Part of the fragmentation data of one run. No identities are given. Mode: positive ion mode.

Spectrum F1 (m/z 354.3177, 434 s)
• 354.3182 999
• 349.3057 39
• 333.3102 71
• 332.2999 251
• 331.3623 42
• 331.3016 858
• 331.2146 36
• 329.2916 66
• 313.3057 37
• 310.3009 38
• 296.2782 46
• 278.1833 48
• 270.8663 36
• 251.2687 51
• 231.2089 54
• 223.2427 48
• 201.0810 58
• 163.1458 47
• 161.1080 58
• 147.0803 40
• 145.1036 72
• 117.0743 138
• 113.0759 69
• 111.0437 58
• 101.0417 45
• 99.0641 62
• 96.0171 40
• 79.0201 51

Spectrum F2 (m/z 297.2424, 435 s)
• 295.2568 514
• 295.1908 685
• 281.1908 428
• 280.2278 514
• 279.2766 676
• 279.2361 400
• 261.2649 523
• 257.2357 561
• 255.2299 457
• 221.2339 514
• 219.1609 780
• 213.1567 923
• 202.1230 752
• 105.0697 999
• 95.0501 799

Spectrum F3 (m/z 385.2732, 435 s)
• 383.3099 330
• 383.2231 247
• 369.3193 197
• 366.9007 136
• 332.8447 173
• 324.2568 27
• 299.1484 195
• 275.0405 141
• 243.0981 180
• 172.1125 387
• 143.0150 999
• 132.9923 227
• 114.0890 133

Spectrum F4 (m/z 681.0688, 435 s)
• 678.4651 292
• 534.3118 241
• 516.4686 258
• 516.4296 198
• 515.5278 167
• 515.4238 917
• 477.2841 237
• 381.2480 212
• 369.7847 241
• 369.2854 214
• 368.7898 999
• 368.2883 925
• 360.4176 175
• 360.2794 190
• 359.7989 192
• 359.7654 202
• 359.2787 663
• 353.2855 568
• 350.7756 309
• 350.2729 743
• 341.2712 272
• 341.1617 365
• 336.9174 161
• 335.7474 169
• 332.8589 163
• 318.2736 210
• 317.1967 175
• 131.9766 206

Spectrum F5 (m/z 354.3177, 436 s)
• 354.3186 999
• 350.3147 214
• 349.3152 198
• 333.3057 67
• 332.3051 256
• 331.3454 75
• 331.3020 704
• 314.2915 140
• 313.2939 300
• 295.2866 64
• 277.1236 56
• 271.2397 58
• 247.2141 56
• 235.2302 59
• 222.9124 56
• 203.0176 62
• 196.0959 84
• 195.2188 59
• 190.1706 61
• 185.1251 116
• 184.0395 54
• 135.0854 55
• 130.0770 62
• 121.0655 78
• 118.0761 78
• 117.0749 132
• 113.0802 54
• 84.0827 72

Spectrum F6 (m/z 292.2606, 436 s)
• 292.2608 999
• 290.2077 101
• 275.2581 148
• 226.1047 76
• 107.0709 181

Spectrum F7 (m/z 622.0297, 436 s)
• 622.0297 999
• 601.5410 51
• 587.4265 54
• 581.0242 58
• 554.3090 71
• 515.4205 67
• 477.9981 143
• 476.0362 92
• 467.3329 96
• 456.0003 160
• 409.2881 74
• 406.8307 104
• 393.9769 60
• 385.2403 53
• 367.2578 77
• 361.8489 49
• 359.2551 86
• 346.3894 117
• 338.8325 89
• 333.2701 93
• 331.9559 81
• 331.1804 102
• 321.2489 56
• 310.2794 69
• 290.9273 143
• 289.9360 85
• 254.9372 56
• 133.0884 73

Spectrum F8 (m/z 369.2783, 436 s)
• 369.2772 999
• 367.2740 308
• 359.9984 72
• 359.9149 121
• 359.7922 152
• 359.1800 170
• 350.7713 181
• 350.2798 172
• 346.7901 181
• 345.1576 126
• 333.7490 155
• 333.2847 107
• 330.2224 96
• 327.2508 69
• 311.1641 122
• 311.0538 67
• 309.2446 150
• 309.1540 126
• 308.1089 124
• 307.2374 71
• 301.1590 83
• 283.2640 127
• 239.1139 122
• 210.0174 131
• 206.1267 227
• 194.1354 81
• 191.0424 117
• 92.0541 183

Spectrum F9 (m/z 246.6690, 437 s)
• 228.1226 114
• 222.1507 306
• 221.1485 999
• 214.7714 204
• 212.8670 81
• 212.8235 36
• 211.1092 311
• 205.2453 235
• 203.1380 199
• 199.1445 256
• 195.0470 152
• 184.1216 202
• 176.1198 263
• 171.0043 142
• 168.1100 209
• 111.1368 81

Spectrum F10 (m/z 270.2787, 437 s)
• 270.2770 999
• 255.2317 52
• 236.2435 60
• 211.0476 64
• 193.1937 44
• 177.0466 56
• 158.1492 58
• 124.1240 51

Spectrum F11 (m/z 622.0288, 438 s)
• 622.0265 999
• 619.9089 132
• 515.9274 108
• 475.9921 124
• 422.7791 87
• 408.2935 84
• 393.9625 100
• 385.0004 84
• 375.0219 113
• 373.9587 92
• 369.2759 107
• 369.2410 125
• 365.3517 77
• 351.9448 114
• 336.2625 117
• 331.3072 80
• 323.2519 102
• 321.2421 152
• 309.2025 85
• 308.9120 131
• 305.2378 90
• 295.2544 82
• 274.9250 100
• 267.9318 99
• 247.9326 73
• 245.1415 139
• 233.1674 108
• 229.9369 93

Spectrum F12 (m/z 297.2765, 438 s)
• 297.2756 999
• 279.8365 142
• 279.2975 269
• 261.2432 243
• 257.0432 145
• 255.2914 130
• 239.2052 290
• 221.2294 197
• 136.0502 293
• 127.1064 287
• 95.0516 261
• 85.1009 197

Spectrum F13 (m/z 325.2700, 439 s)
• 325.2694 999
• 312.1649 209
• 312.1528 189
• 309.2581 236
• 309.2264 203
• 284.7922 186
• 279.1094 259
• 225.2218 206
• 192.1770 197
• 113.1354 304
• 109.0227 144

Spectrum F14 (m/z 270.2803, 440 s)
• 270.2787 999
• 255.1554 83
• 230.0777 33
• 222.9808 16
• 213.1894 72
• 203.1405 76
• 198.0989 69
• 191.1823 52
• 187.1137 40
• 137.1303 43
• 111.1229 68

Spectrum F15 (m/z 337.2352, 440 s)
• 337.2355 999
• 335.7237 32
• 335.2954 78
• 335.0852 62
• 334.8076 20
• 321.2365 47
• 320.2306 51
• 294.1696 59
• 235.9635 14
• 223.1669 44
• 221.1556 56
• 153.1304 54
• 151.0320 73

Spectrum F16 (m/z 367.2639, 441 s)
• 367.2666 999
• 365.2623 369
• 365.1519 144
• 349.0032 136
• 348.0667 275
• 344.7580 171
• 336.7659 152
• 336.2689 211
• 321.2111 152
• 305.1282 177
• 289.2121 136
• 264.9868 142
• 221.1490 117
• 161.1359 40
• 118.0890 88

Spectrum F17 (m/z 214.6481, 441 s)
• 213.1150 999
• 213.0749 252
• 189.7858 548
• 149.9406 385
• 145.1198 503
• 125.1318 496

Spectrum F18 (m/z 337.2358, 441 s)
• 337.2343 999
• 335.3164 66
• 335.2948 87
• 335.2589 97
• 335.1215 38
• 328.3593 61
• 322.2377 75
• 321.2579 91
• 319.2726 136
• 295.1994 119
• 83.0301 118

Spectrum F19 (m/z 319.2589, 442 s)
• 303.2690 223
• 302.1434 390
• 277.2170 999
• 276.0789 74
• 249.1558 408
• 173.0916 464
• 151.1292 390
• 151.0947 294
• 145.1039 272
• 107.0750 241

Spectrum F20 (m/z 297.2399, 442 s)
• 297.2389 999
• 295.2027 59
• 286.1140 57
• 282.2546 26
• 280.9039 96
• 268.1774 94
• 266.2578 57
• 247.2770 77
• 247.2469 105
• 241.8583 25
• 237.2245 65
• 235.1353 109
• 214.2341 92
• 190.1246 61
• 187.1444 70
• 183.1681 118
• 171.1328 90
• 124.0390 116
• 111.1122 59

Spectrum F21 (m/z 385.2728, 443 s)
• 383.3206 701
• 383.2787 716
• 383.2271 999
• 369.3261 537
• 369.2676 388
• 361.3406 492
• 348.2873 544
• 325.2142 112
• 308.0524 365
• 199.0762 186
• 179.0038 611
• 157.0304 388
• 144.0141 477
• 143.0154 440

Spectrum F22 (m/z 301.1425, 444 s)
• 301.1427 999
• 299.1972 127
• 299.1478 146
• 299.1194 123
• 288.8851 85
• 285.2720 177
• 284.2647 247
• 283.2591 72
• 283.1698 157
• 260.0708 92
• 257.9572 46
• 255.2171 164
• 241.0796 103
• 239.1455 116
• 219.1705 123
• 205.0064 192
• 192.0920 135
• 115.0710 173
• 107.0710 365
• 100.0770 181

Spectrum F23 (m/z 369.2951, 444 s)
• 367.2520 460
• 367.2249 303
• 365.9184 225
• 359.4164 432
• 359.2810 657
• 350.7791 399
• 345.1753 337
• 332.2200 494
• 331.1903 298
• 322.2629 354
• 307.2549 264
• 307.2126 331
• 294.0558 365
• 286.0955 421
• 253.2260 471
• 247.1009 303
• 224.1339 449
• 221.1509 567
• 203.1423 999
• 191.1702 393
• 95.0138 382

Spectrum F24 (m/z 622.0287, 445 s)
• 622.0282 999
• 563.3801 59
• 540.0099 88
• 536.8303 69
• 449.8122 76
• 435.9312 51
• 368.8838 69
• 353.2835 69
• 351.2741 53
• 350.9730 50
• 344.3423 65
• 337.3027 73
• 337.2371 91
• 337.0991 129
• 335.2534 82
• 331.2238 59
• 325.2708 273
• 323.3024 91
• 323.2534 82
• 319.2203 121
• 308.9314 55
• 289.9408 78
• 267.9315 82
• 254.9259 57
• 247.2384 57
• 230.9172 71
• 227.9246 82
• 183.9708 53

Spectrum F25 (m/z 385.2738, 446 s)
• 383.3181 494
• 383.2277 440
• 369.3856 454
• 368.3889 240
• 366.3779 195
• 359.2482 275
• 350.3764 260
• 331.2981 335
• 315.0355 444
• 291.0314 350
• 252.9814 280
• 245.0972 420
• 243.1959 350
• 243.0921 335
• 241.1369 634
• 235.1646 449
• 227.1048 265
• 226.9713 420
• 215.0775 559
• 205.1891 354
• 199.0771 400
• 181.1563 444
• 173.1169 330
• 143.0152 999
• 139.0749 664
• 123.1107 125
• 103.0241 509

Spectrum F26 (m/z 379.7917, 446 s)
• 378.2487 285
• 371.2610 381
• 368.2944 999
• 359.2806 386
• 350.2784 289
• 341.3292 289
• 319.1689 333
• 315.0226 372
• 291.1482 386
• 286.1435 223
• 275.0793 254
• 261.9883 302
• 241.1336 377
• 188.9855 346
• 135.0438 337
• 133.0829 307
• 106.0257 241

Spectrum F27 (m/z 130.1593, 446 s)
• 130.1593 999
• 113.9587 143

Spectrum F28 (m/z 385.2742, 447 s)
• 385.2797 999
• 383.3709 122
• 383.3443 195
• 383.3083 85
• 383.2795 63
• 372.6877 46
• 370.3019 117
• 369.3849 124
• 368.3934 98
• 366.2101 125
• 363.2030 119
• 361.3265 129
• 358.2273 116
• 349.3050 107
• 345.2760 41
• 343.2564 28
• 343.1624 52
• 342.9728 63
• 342.9468 37
• 342.8265 184
• 324.2562 55
• 258.1219 107
• 243.1617 169
• 175.9718 117
• 173.1842 34
• 143.0147 480

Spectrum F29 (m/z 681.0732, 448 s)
• 672.6677 226
• 517.4258 324
• 516.4341 536
• 515.9306 971
• 515.4375 466
• 484.9849 161
• 375.2315 172
• 371.7943 191
• 369.2633 270
• 368.7920 617
• 368.2849 999
• 359.9070 210
• 359.7829 268
• 353.2847 666
• 350.7772 643
• 343.1843 149
• 341.2729 473
• 341.1759 245
• 331.2320 165
• 324.2577 230
• 313.1392 200
• 264.0165 151
• 260.1381 172
• 224.1330 265
• 212.1469 377
• 206.1291 254
• 176.1226 242
• 109.0291 228

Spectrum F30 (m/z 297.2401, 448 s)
• 297.2407 999
• 281.2590 133
• 279.2382 327
• 262.1747 97
• 257.2502 160
• 256.0907 105
• 173.1264 84
• 156.1448 86
• 139.1130 155
• 100.0473 144
• 99.1117 79

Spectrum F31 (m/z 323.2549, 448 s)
• 321.2315 208
• 321.1327 554
• 307.2109 544
• 306.2718 643
• 305.2519 781
• 287.2336 732
• 277.2231 781
• 262.0234 475
• 242.2531 781
• 235.2077 653
• 203.1756 158
• 173.1506 999
• 125.0708 692
• 115.1100 930
• 109.0225 742
• 99.1236 960
• 97.0236 494

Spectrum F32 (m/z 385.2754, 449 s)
• 385.2744 999
• 383.3308 144
• 383.2099 155
• 383.1318 228
• 368.3790 205
• 367.2998 158
• 325.2152 164
• 315.0639 250
• 309.1985 408
• 279.1896 236
• 227.0652 233
• 164.1145 166
• 161.0922 216
• 143.0159 189

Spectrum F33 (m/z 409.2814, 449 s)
• 409.2799 999
• 407.3071 414
• 407.1782 237
• 391.3430 276
• 387.2438 192
• 370.1859 118
• 365.2940 283
• 189.1536 44
• 175.9582 141
• 172.9933 685
• 157.0005 359
• 155.0336 128
• 154.9891 168
• 142.0898 200
• 129.0549 192
• 116.0508 261
• 90.9748 192

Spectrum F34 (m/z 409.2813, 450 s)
• 407.3693 216
• 407.3351 238
• 407.2969 738
• 390.3141 187
• 345.1828 238
• 339.2136 221
• 334.1611 306
• 298.2387 233
• 249.2270 244
• 217.9394 199
• 217.1476 511
• 194.0740 380
• 172.9973 437
• 172.0134 999
• 140.0430 426
• 138.9836 420
• 98.9725 477

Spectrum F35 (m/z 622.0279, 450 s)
• 622.0294 999
• 604.0309 52
• 602.0316 64
• 563.4623 55
• 520.2673 53
• 475.9950 59
• 457.9789 51
• 425.8860 67
• 393.9734 93
• 369.2455 56
• 366.8587 48
• 356.8282 64
• 353.2895 57
• 350.2408 64
• 337.2237 67
• 331.9540 53
• 331.1989 160
• 311.2436 80
• 307.1787 84
• 303.2281 76
• 289.9392 81
• 271.9552 54
• 249.0102 102
• 243.0012 67
• 228.9066 77
• 188.9578 77
• 145.0811 88
• 117.0871 68

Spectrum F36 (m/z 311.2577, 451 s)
• 311.2571 999
• 302.6941 36
• 293.2815 101
• 293.2415 57
• 293.1835 85
• 292.2597 68
• 292.1840 126
• 286.9986 68
• 284.1364 77
• 275.2845 124
• 270.1415 85
• 235.2387 185
• 127.1439 96
• 113.1347 128
• 95.0828 96
• 85.0992 126

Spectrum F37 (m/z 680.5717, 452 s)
• 554.3697 217
• 517.4317 257
• 516.4230 575
• 515.9091 225
• 515.4214 543
• 476.2329 297
• 377.2648 205
• 369.7841 271
• 369.2890 240
• 368.7910 606
• 368.2898 999
• 360.2760 349
• 359.2791 670
• 353.2902 765
• 350.2824 710
• 345.1584 323
• 342.0875 263
• 331.2874 191
• 331.1327 234
• 247.1022 318
• 212.1481 286
• 206.1413 329
• 204.1609 424
• 194.9869 245
• 194.1319 280
• 175.1279 199
• 166.0756 289
• 117.0908 237

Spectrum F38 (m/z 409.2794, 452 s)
• 409.2770 999
• 407.2985 272
• 389.1683 153
• 368.2817 50
• 349.1964 89
• 319.2490 62
• 319.0635 125
• 253.2556 37
• 235.2385 89
• 209.0763 148
• 175.9959 130
• 173.9869 94
• 172.9963 283
• 157.0217 142
• 157.0025 231
• 154.9815 85
• 138.9867 123

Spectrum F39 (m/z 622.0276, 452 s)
• 622.0350 999
• 567.2801 56
• 556.8016 68
• 546.8072 129
• 457.9809 70
• 455.9965 59
• 411.9891 63
• 373.9574 94
• 371.3854 111
• 337.3820 72
• 337.2341 107
• 337.1355 87
• 337.1047 86
• 336.9571 61
• 331.9862 84
• 329.9541 56
• 323.2564 83
• 319.2180 74
• 293.1985 119
• 289.9427 67
• 287.9432 130
• 271.8893 128
• 265.2556 57
• 250.9108 82
• 240.1220 94
• 227.9235 134
• 123.0462 115
• 97.1000 86

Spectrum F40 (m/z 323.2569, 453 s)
• 323.2533 999
• 321.2350 224
• 308.0290 186
• 307.2457 211
• 302.0163 109
• 279.1248 236
• 215.0191 159
• 209.1254 211
• 150.0583 224
• 121.1641 27
• 121.1089 222

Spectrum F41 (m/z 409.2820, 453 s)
• 409.2801 797
• 407.3094 295
• 407.2607 120
• 361.2405 115
• 355.2696 67
• 301.1389 251
• 223.0673 122
• 210.0626 175
• 179.0713 221
• 173.9936 99
• 172.9950 999
• 156.9985 856
• 156.1347 285
• 140.0435 134
• 137.0079 253
• 120.9761 41
• 107.0894 184

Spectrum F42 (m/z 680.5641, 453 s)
• 648.7268 125
• 571.3847 119
• 557.3387 174
• 516.4280 185
• 515.9225 151
• 515.4246 214
• 396.2826 121
• 381.1750 115
• 368.7882 395
• 368.3157 136
• 368.2823 320
• 360.7781 139
• 360.2798 369
• 359.7727 141
• 359.2809 999
• 355.1762 135
• 354.2137 129
• 353.2876 220
• 351.0760 121
• 350.3882 135
• 350.2955 165
• 350.2738 127
• 341.3920 138
• 328.1622 119
• 232.1363 124
• 216.1288 165
• 214.1245 173
• 160.0850 141

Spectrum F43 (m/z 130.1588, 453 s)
• 130.1578 999
• 120.0250 111

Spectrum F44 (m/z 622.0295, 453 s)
• 622.0249 999
• 604.9656 84
• 566.7848 105
• 558.0007 103
• 540.0670 81
• 540.0109 153
• 477.9889 92
• 475.9915 84
• 460.7985 96
• 455.9799 132
• 415.9823 76
• 395.3347 127
• 373.9553 154
• 339.2841 116
• 337.1053 90
• 333.9518 88
• 331.3077 69
• 319.2640 124
• 309.2747 70
• 298.2566 103
• 295.0238 103
• 269.9372 78
• 251.1403 100
• 250.9109 88
• 247.9289 93
• 243.9396 92
• 239.9465 107
• 190.9786 88

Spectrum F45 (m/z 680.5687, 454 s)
• 516.4194 318
• 515.9355 506
• 515.4237 924
• 405.2119 215
• 381.2285 180
• 378.7899 210
• 369.7856 198
• 368.7866 562
• 368.2870 779
• 361.2752 196
• 359.7821 999
• 359.3770 203
• 359.2814 952
• 354.2769 170
• 353.2806 331
• 350.3048 222
• 350.2772 684
• 350.2400 210
• 315.1761 245
• 313.1285 394
• 234.1782 198
• 224.1359 404
• 219.8074 257
• 215.1307 460
• 212.1411 229
• 207.0776 226
• 181.0754 257
• 89.0591 180

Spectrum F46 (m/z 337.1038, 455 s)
• 337.1005 217
• 335.2526 999
• 335.1864 124
• 320.2169 210
• 319.2790 375
• 318.3090 145
• 318.2813 124
• 280.1987 191
• 268.9346 215
• 250.1295 72
• 221.1368 202

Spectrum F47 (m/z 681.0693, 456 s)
• 679.4349 308
• 518.2616 174
• 517.4191 193
• 516.9161 480
• 516.4295 360
• 515.9296 851
• 515.4221 530
• 497.4276 185
• 473.2672 169
• 471.6765 248
• 405.2926 204
• 377.7908 189
• 369.2810 428
• 368.7846 460
• 368.2889 873
• 362.7870 180
• 359.3654 206
• 359.2817 341
• 353.2861 999
• 350.2755 463
• 331.3068 202
• 277.1074 228
• 236.1749 182
• 196.1035 182
• 194.1336 185
• 189.0966 167
• 175.1303 172
• 160.9347 211

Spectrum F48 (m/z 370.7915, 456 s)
• 369.2138 708
• 369.1833 508
• 368.4228 331
• 368.2968 999
• 367.7376 263
• 361.3066 234
• 355.1642 342
• 355.0742 890
• 351.0630 280
• 350.8214 234
• 350.2591 200
• 349.0255 240
• 348.2003 417
• 347.1870 622
• 335.2906 508
• 331.1475 548
• 313.1886 520
• 301.2494 177
• 285.0108 959
• 271.2358 171
• 258.0664 457
• 233.1388 497
• 168.0387 428
• 167.0563 371
• 160.9405 445
• 147.0607 474
• 139.1361 348

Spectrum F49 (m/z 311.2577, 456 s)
• 311.2549 999
• 309.2003 98
• 309.1293 96
• 306.1368 42
• 295.1930 104
• 293.1907 89
• 292.1561 84
• 289.0924 104
• 275.2939 66
• 269.3061 105
• 258.8615 128
• 253.2663 183
• 228.1786 89
• 228.1122 66
• 224.1331 125
• 218.1147 41
• 141.1632 83
• 127.1102 104
• 102.0638 59

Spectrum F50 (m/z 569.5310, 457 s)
• 569.5323 999
• 567.3307 13
• 551.7660 13
• 551.5195 26
• 540.5012 14
• 405.2685 21
• 335.2160 19
• 331.2187 45
• 317.2466 49
• 315.2927 15
• 315.2071 21
• 314.2984 17
• 313.2901 14
• 313.2115 21
• 296.2787 20
• 295.1913 17
• 234.2282 15
• 227.9744 14
• 215.9762 17
• 197.1696 17
• 185.1407 18
• 175.1133 15
• 147.0764 15
• 131.0931 20
• 117.0319 20
• 113.0771 14
• 101.0399 12
• 95.0856 26

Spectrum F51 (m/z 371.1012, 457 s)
• 371.1013 381
• 369.2825 587
• 369.2519 203
• 369.2025 192
• 368.7949 184
• 368.2007 137
• 357.0763 288
• 356.0721 222
• 355.0725 999
• 355.0195 162
• 350.7823 214
• 349.1783 181
• 331.1915 143
• 327.1711 143
• 307.1295 181
• 304.0175 181
• 303.0245 302
• 301.2040 299
• 299.0644 497
• 295.1963 225
• 286.0125 159
• 285.0036 409
• 283.0299 307
• 267.0885 228
• 267.0016 456
• 226.9734 236
• 215.1802 187
• 189.0079 148

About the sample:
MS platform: maXis
Study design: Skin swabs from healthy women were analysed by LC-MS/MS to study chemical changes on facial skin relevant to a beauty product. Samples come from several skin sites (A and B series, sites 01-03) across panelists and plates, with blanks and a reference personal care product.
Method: C18 reverse phase, ESI positive, maXis
Run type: blank
Data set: Shiseido skin samples
